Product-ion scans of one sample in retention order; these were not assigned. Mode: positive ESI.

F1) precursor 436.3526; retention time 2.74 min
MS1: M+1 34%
mass/charge RelativeIntensity
86.097 0.146
114.064 0.292
124.995 0.292
125.005 0.146
184.072 0.146
240.246 0.146
436.349 1.000

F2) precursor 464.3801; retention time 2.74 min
mass/charge RelativeIntensity
86.093 1.000
341.006 1.000
429.085 1.000
446.288 1.000
454.372 1.000

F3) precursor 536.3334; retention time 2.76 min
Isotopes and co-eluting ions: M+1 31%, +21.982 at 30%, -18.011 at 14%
mass/charge RelativeIntensity
86.095 0.053
104.111 0.105
147.068 0.105
184.070 1.000
221.095 0.053
281.050 0.158
286.095 0.053
341.001 0.053
395.304 0.211
395.335 0.105
415.014 0.053
415.040 0.053
436.328 0.105
518.370 0.053

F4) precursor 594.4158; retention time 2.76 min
mass/charge RelativeIntensity
104.106 0.055
184.072 1.000

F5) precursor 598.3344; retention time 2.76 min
mass/charge RelativeIntensity
59.074 0.143
86.092 0.036
184.074 1.000
222.082 0.219
223.103 0.071
268.086 0.071
282.109 0.107
327.092 0.107
327.109 0.107
340.130 0.143
368.142 0.071
396.190 0.071
440.199 0.107
440.223 0.071

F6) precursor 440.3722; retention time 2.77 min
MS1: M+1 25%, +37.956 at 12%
mass/charge RelativeIntensity
44.053 0.200
85.031 1.000
86.095 0.400
112.897 0.200
114.069 0.400
136.053 0.200
136.064 0.400
149.138 0.200
184.072 0.600
184.080 0.400
191.171 0.200
294.091 0.200
381.285 0.400
440.373 0.800

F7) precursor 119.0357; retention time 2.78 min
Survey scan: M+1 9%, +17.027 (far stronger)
mass/charge RelativeIntensity
43.018 1.000
43.031 0.500
44.046 0.500
44.051 1.000
53.014 0.500
65.012 1.000
92.024 1.000
92.054 0.500

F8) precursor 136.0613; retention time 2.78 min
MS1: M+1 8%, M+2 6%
mass/charge RelativeIntensity
55.027 0.054
65.010 0.108
67.029 0.162
82.040 0.054
92.027 0.341
94.040 0.216
109.048 0.108
119.029 1.000
136.064 0.494

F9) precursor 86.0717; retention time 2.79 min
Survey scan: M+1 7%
mass/charge RelativeIntensity
68.049 1.000

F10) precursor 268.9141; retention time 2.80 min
mass/charge RelativeIntensity
55.017 0.012
57.033 0.031
69.032 0.010
73.026 0.013
85.030 0.011
120.039 0.012
136.061 0.840
137.063 1.000

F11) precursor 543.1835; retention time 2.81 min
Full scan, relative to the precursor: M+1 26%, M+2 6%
mass/charge RelativeIntensity
119.028 0.076
136.064 1.000
276.092 0.076
350.141 0.076
360.106 0.076
390.108 0.076
390.139 0.152
408.127 0.837
408.156 0.375
436.355 0.152
543.184 0.152

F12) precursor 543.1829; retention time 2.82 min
mass/charge RelativeIntensity
119.029 0.071
136.066 1.000
184.074 0.071
276.088 0.071
294.089 0.071
367.277 0.071
367.301 0.071
378.128 0.071
390.111 0.143
390.122 0.214
408.139 0.844
411.125 0.071
508.351 0.071
508.370 0.071

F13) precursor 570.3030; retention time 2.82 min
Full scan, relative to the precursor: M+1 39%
mass/charge RelativeIntensity
89.056 0.035
104.099 0.070
104.109 0.105
124.997 0.035
177.110 0.070
184.072 1.000
185.069 0.035
222.078 0.070
222.099 0.070
226.083 0.035
327.117 0.070
340.101 0.070
340.125 0.105
340.140 0.070

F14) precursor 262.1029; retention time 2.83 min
mass/charge RelativeIntensity
55.019 0.087
57.031 0.087
60.047 0.391
61.028 0.043
69.033 0.087
70.042 0.173
71.012 0.043
73.031 0.087
84.080 0.043
85.030 0.087
86.014 0.043
98.039 0.274
115.043 0.087
130.065 1.000

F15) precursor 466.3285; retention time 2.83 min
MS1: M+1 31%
mass/charge RelativeIntensity
44.048 0.048
86.093 0.097
104.103 0.242
112.895 0.048
125.003 0.048
181.025 0.048
184.067 0.048
184.076 0.048
240.098 0.145
294.297 0.048
294.318 0.145
312.309 0.048
392.284 0.048
466.324 1.000

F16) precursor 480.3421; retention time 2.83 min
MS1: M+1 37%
mass/charge RelativeIntensity
44.051 0.024
58.063 0.024
60.082 0.071
86.093 0.094
104.109 0.431
112.889 0.024
166.064 0.047
181.027 0.071
184.074 0.071
240.100 0.094
339.254 0.155
339.283 0.094
339.296 0.047
480.338 1.000

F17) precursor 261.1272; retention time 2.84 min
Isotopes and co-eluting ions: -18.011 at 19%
mass/charge RelativeIntensity
81.068 0.500
100.110 0.500
112.110 0.500
113.036 1.000
114.061 0.500
116.018 0.500
141.068 0.500
158.100 1.000

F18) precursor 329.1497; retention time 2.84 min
mass/charge RelativeIntensity
93.067 1.000
93.073 0.500
98.977 1.000
98.987 1.000
107.086 0.500
133.097 0.500
151.113 1.000
165.075 1.000
211.030 0.500
268.257 0.500

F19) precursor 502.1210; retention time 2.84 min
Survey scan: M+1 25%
mass/charge RelativeIntensity
85.028 0.213
136.063 1.000
361.261 0.106
398.313 0.213
398.339 0.319

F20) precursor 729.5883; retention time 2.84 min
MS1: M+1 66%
mass/charge RelativeIntensity
86.100 0.017
184.070 1.000
711.565 0.056
729.588 0.241

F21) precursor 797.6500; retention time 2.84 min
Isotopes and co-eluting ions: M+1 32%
mass/charge RelativeIntensity
184.072 1.000
185.071 0.046
779.621 0.092
783.632 0.046

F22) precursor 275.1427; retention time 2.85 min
mass/charge RelativeIntensity
84.044 1.000
96.919 1.000
116.051 1.000
162.073 1.000
174.093 1.000

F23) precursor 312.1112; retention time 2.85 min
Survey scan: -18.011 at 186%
mass/charge RelativeIntensity
136.061 1.000
137.054 0.120

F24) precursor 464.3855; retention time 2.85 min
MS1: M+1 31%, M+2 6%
mass/charge RelativeIntensity
44.050 0.500
86.088 0.750
112.901 0.500
114.883 0.250
124.997 0.250
126.025 0.250
147.060 0.250
184.076 1.000
208.056 0.250
262.106 0.250
292.289 0.500
292.306 0.500
310.298 0.500
434.343 0.750

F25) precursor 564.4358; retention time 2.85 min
mass/charge RelativeIntensity
86.095 0.154
104.107 0.461
177.114 0.154
181.025 0.154
184.070 0.154
272.791 0.154
536.415 0.308
564.429 1.000

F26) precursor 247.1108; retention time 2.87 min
mass/charge RelativeIntensity
57.037 0.333
70.061 0.333
74.004 0.333
85.016 0.333
85.035 0.333
88.022 0.333
93.064 0.333
97.031 0.333
98.980 0.333
101.043 0.667
112.037 0.667
115.048 0.333
124.095 1.000
144.091 0.667

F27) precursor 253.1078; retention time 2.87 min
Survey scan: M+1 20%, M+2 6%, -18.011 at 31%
mass/charge RelativeIntensity
69.038 1.000
87.043 0.750
131.046 0.250
149.104 0.250

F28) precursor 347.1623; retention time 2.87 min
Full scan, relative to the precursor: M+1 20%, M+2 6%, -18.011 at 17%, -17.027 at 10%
mass/charge RelativeIntensity
86.007 0.310
97.012 0.414
109.099 0.207
119.081 0.207
137.092 0.414
151.056 0.207
154.126 0.414
169.067 0.414
177.077 0.207
184.141 0.310
186.156 0.207
212.114 0.517
212.130 0.414
244.149 1.000

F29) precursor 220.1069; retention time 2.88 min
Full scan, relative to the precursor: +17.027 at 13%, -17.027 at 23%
mass/charge RelativeIntensity
60.047 0.066
69.037 0.066
81.043 0.066
96.051 0.066
130.067 0.332
131.064 0.066
145.077 0.133
157.078 1.000
158.089 0.133
185.063 0.133
185.075 0.199
185.092 0.133
202.056 0.133
203.088 0.133

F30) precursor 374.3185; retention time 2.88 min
mass/charge RelativeIntensity
60.080 0.112
69.031 0.224
82.941 0.056
85.032 1.000
86.035 0.459
87.028 0.112
87.040 0.056
113.119 0.056
136.056 0.168
144.102 0.112
303.066 0.112
314.252 0.112
315.236 0.112
372.306 0.112

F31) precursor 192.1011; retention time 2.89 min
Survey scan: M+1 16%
mass/charge RelativeIntensity
120.082 1.000
121.078 1.000
121.092 1.000
129.050 1.000
147.026 1.000

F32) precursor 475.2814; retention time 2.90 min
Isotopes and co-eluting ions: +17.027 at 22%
mass/charge RelativeIntensity
86.092 0.200
124.997 0.200
136.998 0.200
155.014 0.400
211.028 0.200
339.270 0.200
339.309 0.200
434.340 1.000
434.375 0.200
475.275 0.400

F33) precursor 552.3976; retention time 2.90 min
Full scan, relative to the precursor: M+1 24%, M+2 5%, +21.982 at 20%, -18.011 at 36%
mass/charge RelativeIntensity
104.106 0.326
177.045 0.326
184.055 0.163
184.070 1.000
338.057 0.163
442.068 0.163
534.357 0.163
534.373 0.326
534.396 0.326
534.416 0.163
552.402 0.651

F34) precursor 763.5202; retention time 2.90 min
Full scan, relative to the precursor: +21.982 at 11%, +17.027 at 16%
mass/charge RelativeIntensity
184.057 0.200
184.072 1.000
185.063 0.400
185.075 0.200
186.080 0.200
487.310 0.200
578.531 0.400

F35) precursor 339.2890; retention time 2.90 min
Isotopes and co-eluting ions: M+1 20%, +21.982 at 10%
mass/charge RelativeIntensity
43.054 0.500
55.056 1.000
69.068 1.000
81.071 0.500
83.078 0.500
95.091 1.000
97.103 0.500
98.057 0.500
98.114 0.500
104.056 0.500
107.087 0.500
110.104 0.500
120.080 1.000
135.113 1.000

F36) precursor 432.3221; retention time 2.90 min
mass/charge RelativeIntensity
60.081 0.324
86.095 0.540
89.056 0.216
119.075 0.108
124.997 0.324
133.083 0.108
135.084 0.108
166.064 0.108
184.068 0.432
432.328 1.000

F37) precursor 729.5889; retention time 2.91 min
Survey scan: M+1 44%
mass/charge RelativeIntensity
86.096 0.010
184.074 1.000
711.561 0.030
729.588 0.162

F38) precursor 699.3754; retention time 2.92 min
mass/charge RelativeIntensity
184.067 1.000
699.372 0.064

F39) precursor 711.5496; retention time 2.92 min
mass/charge RelativeIntensity
184.072 1.000
652.480 0.011
685.568 0.030
685.594 0.011
703.570 0.417

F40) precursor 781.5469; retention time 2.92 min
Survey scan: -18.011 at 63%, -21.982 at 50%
mass/charge RelativeIntensity
184.069 0.053
184.080 0.070
202.980 0.018
262.054 1.000
263.076 0.018
622.589 0.018
723.524 0.035
723.558 0.018
749.470 0.018
763.527 0.018
781.544 0.220

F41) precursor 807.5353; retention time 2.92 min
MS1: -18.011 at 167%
mass/charge RelativeIntensity
104.104 0.067
184.070 0.100
184.082 0.100
262.049 0.100
262.065 0.067
288.031 0.033
288.050 0.067
730.473 0.033
747.529 0.033
748.540 0.033
759.514 0.033
771.512 0.033
781.603 0.033
789.547 1.000

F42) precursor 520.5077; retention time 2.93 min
mass/charge RelativeIntensity
67.051 0.047
83.085 0.047
104.101 0.093
104.111 0.093
184.070 1.000
264.265 0.140
264.278 0.140
280.260 0.186
502.301 0.093
502.342 0.140
502.490 0.426
502.513 0.185
502.531 0.093
520.510 0.237

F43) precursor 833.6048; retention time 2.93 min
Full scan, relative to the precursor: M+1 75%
mass/charge RelativeIntensity
124.991 0.056
184.074 1.000
313.126 0.112
314.104 0.629
316.138 0.056
542.486 0.056
666.467 0.112
666.514 0.112
666.543 0.056
685.575 0.112
725.525 0.280
725.563 0.467
774.462 0.056
815.501 0.056

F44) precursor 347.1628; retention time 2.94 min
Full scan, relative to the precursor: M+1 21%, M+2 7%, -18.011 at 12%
mass/charge RelativeIntensity
67.056 0.204
86.011 0.204
97.010 0.204
97.073 0.272
109.102 0.272
137.094 0.272
154.124 0.204
169.067 0.204
184.131 0.204
186.146 0.204
186.160 0.204
212.113 0.900
244.142 0.337
244.156 1.000

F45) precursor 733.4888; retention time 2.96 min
mass/charge RelativeIntensity
184.074 1.000
185.069 0.133
185.090 0.089
186.064 0.044
514.445 0.044
592.547 0.044
638.456 0.044
697.536 0.044
715.535 0.044

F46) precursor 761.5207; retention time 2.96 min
mass/charge RelativeIntensity
86.099 0.022
124.992 0.022
184.076 1.000
185.072 0.112
185.082 0.112
487.316 0.022
702.417 0.022
702.484 0.022
703.535 0.022
703.558 0.022
725.531 0.022
733.467 0.022
733.570 0.045
743.530 0.022

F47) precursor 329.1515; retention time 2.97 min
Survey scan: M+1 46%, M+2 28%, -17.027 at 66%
mass/charge RelativeIntensity
93.066 1.000
98.986 0.667
114.063 0.333
125.039 0.333
133.092 0.333
136.066 0.333
168.130 0.333
226.127 0.333
264.257 0.333
269.039 0.333
269.053 0.333
294.101 0.333
311.043 0.333

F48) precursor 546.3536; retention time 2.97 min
mass/charge RelativeIntensity
86.096 0.020
104.103 0.074
184.072 1.000
185.059 0.020
185.078 0.051
186.072 0.031
186.083 0.031
262.260 0.031
528.328 0.060
528.387 0.020
544.648 0.010
546.361 0.120

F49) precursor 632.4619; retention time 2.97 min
mass/charge RelativeIntensity
104.108 0.326
184.055 0.130
184.078 0.491
568.305 0.065
568.362 0.065
614.446 0.195
614.481 0.065
614.498 0.065
632.470 1.000

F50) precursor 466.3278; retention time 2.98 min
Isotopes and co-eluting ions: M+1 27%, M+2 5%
mass/charge RelativeIntensity
44.049 0.055
60.080 0.041
86.095 0.315
104.109 1.000
124.997 0.081
166.067 0.041
181.025 0.279
184.070 0.241
240.098 0.395
294.318 0.181
312.321 0.093
392.295 0.041
448.303 0.041
448.318 0.055

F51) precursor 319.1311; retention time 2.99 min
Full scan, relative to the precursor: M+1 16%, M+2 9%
mass/charge RelativeIntensity
86.003 0.200
97.010 0.400
116.017 0.400
123.021 0.200
138.093 0.400
139.059 0.400
141.038 1.000
158.105 0.200
167.050 0.400
167.059 0.200
184.082 0.600
189.034 0.400
216.105 0.200
283.283 0.600

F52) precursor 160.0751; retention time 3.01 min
mass/charge RelativeIntensity
44.017 0.667
55.015 0.333
60.047 0.333
61.042 0.667
62.042 1.000
62.045 0.333
73.040 0.667
74.046 0.667
99.022 0.667
130.067 0.333

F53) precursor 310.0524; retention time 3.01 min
mass/charge RelativeIntensity
101.059 0.333
128.052 0.667
128.060 0.333
129.058 0.333
130.069 1.000
131.075 0.667
147.113 0.333
174.062 0.333
175.050 0.333
175.065 0.333
246.033 0.333
264.039 0.667
264.119 0.333
282.055 0.333

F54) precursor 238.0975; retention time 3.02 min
mass/charge RelativeIntensity
103.057 0.172
105.041 0.086
120.083 1.000
133.036 0.086
146.065 0.172
150.062 0.086
164.052 0.086
165.062 0.345
165.073 0.172
180.056 0.086
192.091 0.431
192.102 0.259
195.057 0.086
226.753 0.172

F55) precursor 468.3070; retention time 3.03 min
mass/charge RelativeIntensity
86.092 0.048
104.111 0.301
133.078 0.048
136.056 0.048
184.076 1.000
285.233 0.048
293.092 0.048
294.335 0.048
313.323 0.048
405.135 0.048
450.293 0.095
452.314 0.095

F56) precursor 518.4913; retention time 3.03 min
mass/charge RelativeIntensity
56.048 0.055
86.093 0.055
104.099 0.055
104.110 0.165
112.889 0.055
184.076 0.880
262.256 1.000
264.260 0.110
280.255 0.110
280.271 0.110
459.237 0.110
500.313 0.110
508.319 0.110
508.382 0.110

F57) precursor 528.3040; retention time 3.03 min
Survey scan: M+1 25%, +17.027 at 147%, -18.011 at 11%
mass/charge RelativeIntensity
44.051 0.523
93.067 0.174
104.097 0.174
109.095 0.174
131.088 0.174
133.087 0.174
184.055 0.174
184.067 0.174
184.084 0.349
262.233 0.174
262.247 0.174
262.260 0.349
264.260 0.349
387.293 1.000

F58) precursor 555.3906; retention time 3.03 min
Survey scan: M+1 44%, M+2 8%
mass/charge RelativeIntensity
60.083 0.032
88.062 0.032
89.057 0.032
104.103 0.032
133.087 0.032
179.042 0.065
184.076 1.000
186.074 0.032
262.247 0.032
288.021 0.032
338.057 0.032
366.109 0.032
414.311 0.065
546.352 0.032

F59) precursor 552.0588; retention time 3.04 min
mass/charge RelativeIntensity
60.085 0.033
86.097 0.044
104.103 0.941
105.103 0.044
105.113 0.055
106.111 0.033
184.072 1.000
185.067 0.033
185.071 0.055
186.074 0.033
186.085 0.044
232.042 0.033
258.108 0.033
534.383 0.326

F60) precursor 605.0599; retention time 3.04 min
mass/charge RelativeIntensity
71.036 0.333
104.109 0.667
109.102 0.333
184.076 1.000
265.243 0.333
285.043 0.667
337.053 0.333
338.034 0.333
338.062 1.000
339.042 0.333
393.047 0.333
534.396 0.667
552.379 0.667
552.399 0.667

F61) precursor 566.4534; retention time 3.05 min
mass/charge RelativeIntensity
104.109 1.000
184.072 0.361
254.060 0.043
254.087 0.085
272.800 0.043
310.105 0.085
507.236 0.085
530.330 0.043
530.353 0.043
530.372 0.043
548.301 0.043
548.337 0.085
548.370 0.085
548.432 0.085

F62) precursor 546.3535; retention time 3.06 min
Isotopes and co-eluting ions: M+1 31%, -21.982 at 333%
mass/charge RelativeIntensity
86.092 0.039
104.107 1.000
105.107 0.039
125.000 0.059
184.072 0.938
185.073 0.039
185.084 0.039
258.108 0.059
258.119 0.039
262.247 0.039
487.282 0.039
528.339 0.348
528.393 0.059
544.651 0.039

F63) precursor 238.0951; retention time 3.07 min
mass/charge RelativeIntensity
77.034 0.022
87.040 0.022
91.054 0.022
103.052 0.045
107.064 0.045
120.083 1.000
122.067 0.045
133.044 0.045
147.065 0.045
150.073 0.067
165.067 0.186
165.082 0.089
175.059 0.067
192.087 0.213

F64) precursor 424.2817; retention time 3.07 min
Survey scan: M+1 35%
mass/charge RelativeIntensity
81.064 0.125
89.056 0.374
104.104 0.125
133.084 0.125
184.070 0.125
248.800 0.125
252.261 1.000
252.283 0.249
270.274 0.374
270.291 0.249
350.246 0.125

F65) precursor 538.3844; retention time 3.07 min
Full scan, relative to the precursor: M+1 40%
mass/charge RelativeIntensity
60.083 0.093
86.091 0.047
104.106 0.845
105.106 0.140
147.065 0.047
184.076 0.884
185.080 0.093
264.258 0.186
264.272 0.186
476.299 0.093
494.328 0.093
520.327 0.093
520.384 0.231
538.380 1.000

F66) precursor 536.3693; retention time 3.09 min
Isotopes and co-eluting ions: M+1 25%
mass/charge RelativeIntensity
44.050 0.030
86.100 0.061
104.107 0.633
147.067 0.030
166.049 0.030
184.070 1.000
258.095 0.061
258.119 0.061
258.124 0.030
281.041 0.061
281.067 0.091
385.263 0.091
518.351 0.182
536.376 0.633

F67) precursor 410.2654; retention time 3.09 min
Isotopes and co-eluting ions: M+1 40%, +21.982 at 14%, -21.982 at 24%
mass/charge RelativeIntensity
44.048 0.400
119.094 0.200
238.255 1.000
256.247 0.400
336.225 0.400
336.241 0.400
392.251 0.200
392.279 0.200
410.262 0.200

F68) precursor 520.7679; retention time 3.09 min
mass/charge RelativeIntensity
60.082 0.025
86.093 0.042
95.084 0.017
104.104 0.687
125.002 0.034
181.021 0.017
184.076 1.000
252.276 0.025
258.108 0.025
264.267 0.221
282.277 0.034
443.250 0.025
502.308 0.080
502.333 0.121

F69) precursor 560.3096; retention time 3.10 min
mass/charge RelativeIntensity
86.095 0.188
96.920 0.188
104.106 1.000
184.068 0.188
500.253 0.188
501.203 0.188
501.253 0.753
501.278 0.377
527.335 0.188

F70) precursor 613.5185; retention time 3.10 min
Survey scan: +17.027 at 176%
mass/charge RelativeIntensity
184.061 0.500
327.275 1.000
339.285 0.500

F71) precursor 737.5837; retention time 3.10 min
mass/charge RelativeIntensity
184.068 1.000
317.168 0.250
506.350 0.250
651.526 0.250
651.547 0.250

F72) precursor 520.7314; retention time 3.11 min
mass/charge RelativeIntensity
60.082 0.021
86.095 0.069
104.107 0.818
124.998 0.021
166.060 0.014
184.070 1.000
185.073 0.014
252.263 0.014
258.108 0.029
264.262 0.073
266.091 0.014
282.279 0.021
337.259 0.029
502.330 0.148

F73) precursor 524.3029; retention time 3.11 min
mass/charge RelativeIntensity
60.082 0.014
86.097 0.041
104.106 1.000
105.110 0.054
106.113 0.014
125.000 0.017
184.072 0.958
185.084 0.091
186.083 0.050
258.101 0.017
341.302 0.017
504.357 0.035
506.366 0.258
522.358 0.145

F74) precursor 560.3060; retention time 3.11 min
mass/charge RelativeIntensity
86.103 0.250
104.103 1.000
105.109 0.250
184.068 0.500
501.228 0.750
501.256 1.000
506.360 1.000
516.181 0.250
524.344 0.250
524.370 0.750
524.389 0.500
560.304 0.500

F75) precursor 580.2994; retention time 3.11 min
mass/charge RelativeIntensity
104.107 0.861
104.120 0.172
112.892 0.344
184.072 1.000
184.084 0.517
310.095 0.172
429.178 0.172
522.354 0.517
544.327 0.172
562.275 0.172
562.298 0.517
580.300 0.517

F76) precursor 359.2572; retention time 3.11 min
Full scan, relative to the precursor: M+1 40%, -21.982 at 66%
mass/charge RelativeIntensity
79.045 0.500
93.076 1.000
95.077 0.500
119.086 1.000
133.094 0.500
267.055 0.500
269.093 0.500
299.092 0.500

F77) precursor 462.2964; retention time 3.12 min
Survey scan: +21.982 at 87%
mass/charge RelativeIntensity
44.051 0.667
44.055 0.333
112.897 0.667
147.060 0.333
184.076 0.333
260.117 0.333
290.266 0.333
308.272 0.333
308.292 0.333
341.017 1.000
388.259 0.333
419.248 0.333
429.091 0.333

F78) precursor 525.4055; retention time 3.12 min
mass/charge RelativeIntensity
86.101 0.104
104.103 0.640
105.109 0.181
106.117 0.069
125.000 0.035
184.074 1.000
185.073 0.432
186.078 0.139
187.084 0.035
258.095 0.069
258.108 0.069
258.124 0.035
507.354 0.274
507.395 0.172

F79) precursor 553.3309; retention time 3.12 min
mass/charge RelativeIntensity
52.083 0.333
71.036 0.667
104.106 1.000
105.085 0.333
105.100 0.333
124.039 0.333
179.036 0.667
184.069 0.333
234.038 0.333
285.039 0.333
285.051 0.667
340.039 0.667
446.045 1.000
521.341 0.667

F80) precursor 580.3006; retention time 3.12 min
mass/charge RelativeIntensity
96.914 0.063
98.915 0.063
104.103 1.000
112.904 0.063
114.885 0.063
184.076 0.254
184.084 0.063
340.050 0.063
485.272 0.063
522.346 0.127
544.252 0.063
544.315 0.063
562.269 0.127
580.301 0.190

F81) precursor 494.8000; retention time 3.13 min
mass/charge RelativeIntensity
60.083 0.030
71.070 0.013
86.095 0.098
104.107 0.811
125.000 0.034
166.060 0.013
184.071 1.000
185.079 0.013
258.111 0.024
311.257 0.045
476.309 0.170

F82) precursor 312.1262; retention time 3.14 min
mass/charge RelativeIntensity
59.065 0.333
91.056 0.333
131.042 0.333
174.049 0.333
180.074 1.000
180.104 0.333

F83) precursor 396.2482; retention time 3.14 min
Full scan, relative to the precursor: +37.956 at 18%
mass/charge RelativeIntensity
70.060 0.250
120.077 0.250
224.243 1.000
242.247 0.500
322.223 0.500
378.218 0.250
378.248 0.250

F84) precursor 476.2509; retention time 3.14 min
mass/charge RelativeIntensity
86.096 1.000
95.087 1.000
133.081 1.000
164.009 1.000
166.055 1.000
181.023 1.000
335.265 1.000
417.231 1.000
433.243 1.000
476.244 1.000

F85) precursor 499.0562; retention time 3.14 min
mass/charge RelativeIntensity
86.090 0.078
104.107 1.000
105.106 0.465
106.111 0.195
177.039 0.078
179.036 0.156
184.080 0.630
185.073 0.550
186.080 0.851
187.078 0.156
316.290 0.078
479.346 0.078
480.331 0.117
481.336 0.195

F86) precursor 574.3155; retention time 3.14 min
mass/charge RelativeIntensity
86.093 0.098
104.106 0.491
182.082 0.196
182.093 0.098
184.071 0.196
262.049 1.000
263.056 0.098
313.273 0.196
514.213 0.098
556.297 0.196
556.330 0.196

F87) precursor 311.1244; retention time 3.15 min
mass/charge RelativeIntensity
59.062 0.500
83.081 0.500
91.052 0.250
95.080 0.250
97.060 0.250
100.041 0.500
107.086 0.250
109.099 0.250
123.041 0.250
128.057 0.500
130.046 1.000
133.045 0.250
136.084 0.500
176.055 0.500

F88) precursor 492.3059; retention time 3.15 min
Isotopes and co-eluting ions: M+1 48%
mass/charge RelativeIntensity
86.093 0.214
104.103 0.975
184.074 1.000
185.069 0.107
185.084 0.107
258.115 0.107
351.291 0.107
452.362 0.107
474.293 0.322
492.305 0.428

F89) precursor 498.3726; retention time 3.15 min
mass/charge RelativeIntensity
60.078 0.023
86.099 0.063
104.104 0.914
105.109 0.390
106.114 0.054
125.003 0.030
184.072 1.000
185.073 0.426
186.074 0.313
478.338 0.076
478.350 0.048
480.335 0.238
496.339 0.159
496.358 0.117

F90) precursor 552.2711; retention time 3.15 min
mass/charge RelativeIntensity
104.104 1.000
177.043 0.215
179.029 0.215
184.078 0.431
285.041 0.215
336.063 0.215
338.052 0.431
340.050 0.323
391.047 0.215
393.050 0.215
442.050 0.215
446.054 0.323
491.249 0.215
498.338 0.215

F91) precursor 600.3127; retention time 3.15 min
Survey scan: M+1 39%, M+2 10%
mass/charge RelativeIntensity
86.093 0.033
104.101 0.033
133.079 0.033
166.065 0.033
184.069 0.049
208.083 0.033
266.095 0.082
288.050 0.033
313.263 0.049
314.274 0.066
314.294 0.033
344.075 0.132
362.090 0.480
600.307 1.000

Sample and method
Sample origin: Homo sapiens
Mass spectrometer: ABI Sciex 6600 TripleTOF
Study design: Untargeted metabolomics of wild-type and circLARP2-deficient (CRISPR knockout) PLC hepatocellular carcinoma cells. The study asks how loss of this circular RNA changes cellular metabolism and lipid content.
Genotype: wild type
Material: Cultured cells
Strain: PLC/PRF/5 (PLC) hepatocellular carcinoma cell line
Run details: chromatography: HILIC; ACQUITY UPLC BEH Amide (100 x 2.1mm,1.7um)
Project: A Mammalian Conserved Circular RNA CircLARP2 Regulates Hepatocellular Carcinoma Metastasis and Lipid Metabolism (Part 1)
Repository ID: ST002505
